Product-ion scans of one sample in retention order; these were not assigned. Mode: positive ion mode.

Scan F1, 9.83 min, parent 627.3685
'83.0497','60'; '95.0496','100'; '119.0857','72'; '133.1013','89'; '137.0961','63'; '149.0961','85'; '161.0961','58'; '171.1168','61'; '227.1068','81'; '325.1769','68'

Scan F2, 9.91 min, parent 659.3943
'83.0497','54'; '95.0496','100'; '119.0857','57'; '133.1013','56'; '137.0962','76'; '149.0961','83'; '175.0753','74'; '189.1273','57'; '231.1377','82'; '325.1800','71'

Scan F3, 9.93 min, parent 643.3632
'83.0497','68'; '95.0496','65'; '107.0859','62'; '119.0857','71'; '121.1013','57'; '133.1012','71'; '135.0805','59'; '137.0961','75'; '145.1012','57'; '149.0961','100'

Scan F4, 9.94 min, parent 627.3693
'95.0496','100'; '107.0859','56'; '119.0857','75'; '133.1013','93'; '137.0961','70'; '145.1012','59'; '149.0961','89'; '157.1012','62'; '171.1168','63'; '175.0754','61'

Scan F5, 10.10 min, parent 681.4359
'95.0496','55'; '107.0859','71'; '109.0651','71'; '119.0858','73'; '121.1014','62'; '133.1013','100'; '149.0962','92'; '151.1118','55'; '153.0910','80'; '189.1274','58'

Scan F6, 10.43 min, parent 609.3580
'83.0497','64'; '95.0496','86'; '105.0703','53'; '119.0857','71'; '133.1012','83'; '135.0805','66'; '137.0961','62'; '145.1012','55'; '149.0962','85'; '609.3546','100'

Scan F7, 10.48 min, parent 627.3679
'83.0497','68'; '95.0496','100'; '107.0859','71'; '119.0857','87'; '121.1014','67'; '133.1012','94'; '135.0805','72'; '137.0961','77'; '149.0961','80'; '171.1168','69'

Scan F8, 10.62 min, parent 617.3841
'107.0859','62'; '109.0651','60'; '119.0857','67'; '133.1012','75'; '149.0961','96'; '153.0910','95'; '157.1012','68'; '171.1168','59'; '187.1117','66'; '327.1956','100'

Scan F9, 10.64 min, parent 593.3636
'95.0496','74'; '107.0859','42'; '119.0857','54'; '121.1014','39'; '133.1012','49'; '135.0804','50'; '149.0961','48'; '153.0910','47'; '575.3519','40'; '593.3625','100'

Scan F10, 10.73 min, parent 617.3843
'83.0497','66'; '95.0496','66'; '107.0859','64'; '119.0858','74'; '133.1012','77'; '145.1012','61'; '149.0961','100'; '153.0910','86'; '171.1167','64'; '187.1117','62'

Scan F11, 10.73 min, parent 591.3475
'83.0497','81'; '95.0496','75'; '119.0857','62'; '125.0963','54'; '149.0961','62'; '159.0805','54'; '173.0961','53'; '187.1117','100'; '199.1116','52'; '201.1273','89'

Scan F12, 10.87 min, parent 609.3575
'83.0497','88'; '95.0496','68'; '119.0857','70'; '121.0650','70'; '133.1012','62'; '135.0805','100'; '149.0961','73'; '187.1117','81'; '201.1274','68'; '211.1117','58'

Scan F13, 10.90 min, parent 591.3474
'83.0498','90'; '95.0497','82'; '119.0858','77'; '133.1013','62'; '149.0962','81'; '157.1012','58'; '171.1168','61'; '187.1118','90'; '201.1273','89'; '591.3435','100'

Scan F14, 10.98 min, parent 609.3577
'83.0497','68'; '107.0859','62'; '119.0858','59'; '133.1013','63'; '135.0805','100'; '149.0598','59'; '149.0961','59'; '163.0754','57'; '187.1119','58'; '609.3580','65'

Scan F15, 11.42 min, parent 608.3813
'95.0496','23'; '107.0859','18'; '117.0913','28'; '119.0858','31'; '133.1012','25'; '135.0806','28'; '149.0962','18'; '175.0755','30'; '576.3553','24'; '608.3826','100'

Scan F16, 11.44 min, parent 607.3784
'95.0496','27'; '119.0858','39'; '133.1013','32'; '135.0805','37'; '171.1167','23'; '175.0753','44'; '209.1325','22'; '343.1899','21'; '575.3514','31'; '607.3784','100'

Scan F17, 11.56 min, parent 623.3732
'75.0448','44'; '83.0498','42'; '119.0858','66'; '123.0806','47'; '133.1012','72'; '147.0805','70'; '149.0962','60'; '163.1117','42'; '171.1169','43'; '623.3721','100'

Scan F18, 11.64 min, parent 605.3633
'83.0498','34'; '119.0859','39'; '123.0808','26'; '133.1014','36'; '147.0805','27'; '149.0964','29'; '171.1167','25'; '177.1276','25'; '573.3354','45'; '605.3622','100'

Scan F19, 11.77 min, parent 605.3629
'83.0498','43'; '119.0859','58'; '133.1013','45'; '147.0807','41'; '149.0963','41'; '171.1168','42'; '177.1275','59'; '187.1115','40'; '573.3358','55'; '605.3611','100'

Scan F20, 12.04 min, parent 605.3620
'83.0499','46'; '119.0859','64'; '133.1015','53'; '147.0807','41'; '171.1169','39'; '175.0759','47'; '177.1274','65'; '187.1121','41'; '573.3344','48'; '605.3596','100'

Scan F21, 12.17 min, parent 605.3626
'83.0498','77'; '119.0859','84'; '133.1013','76'; '149.0963','58'; '175.0754','85'; '177.1276','92'; '187.1120','58'; '199.1118','58'; '573.3367','64'; '605.3621','100'

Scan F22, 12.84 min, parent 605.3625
'75.0447','73'; '83.0498','98'; '119.0858','58'; '149.0962','64'; '171.1168','59'; '175.0755','99'; '187.1120','100'; '189.0912','90'; '189.1274','91'; '199.1119','67'

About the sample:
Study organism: Bacillariophyta
Instrument: Q Exactive
Preparation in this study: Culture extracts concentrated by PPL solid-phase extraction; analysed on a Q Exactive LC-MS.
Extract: PPL solid-phase extraction
Study: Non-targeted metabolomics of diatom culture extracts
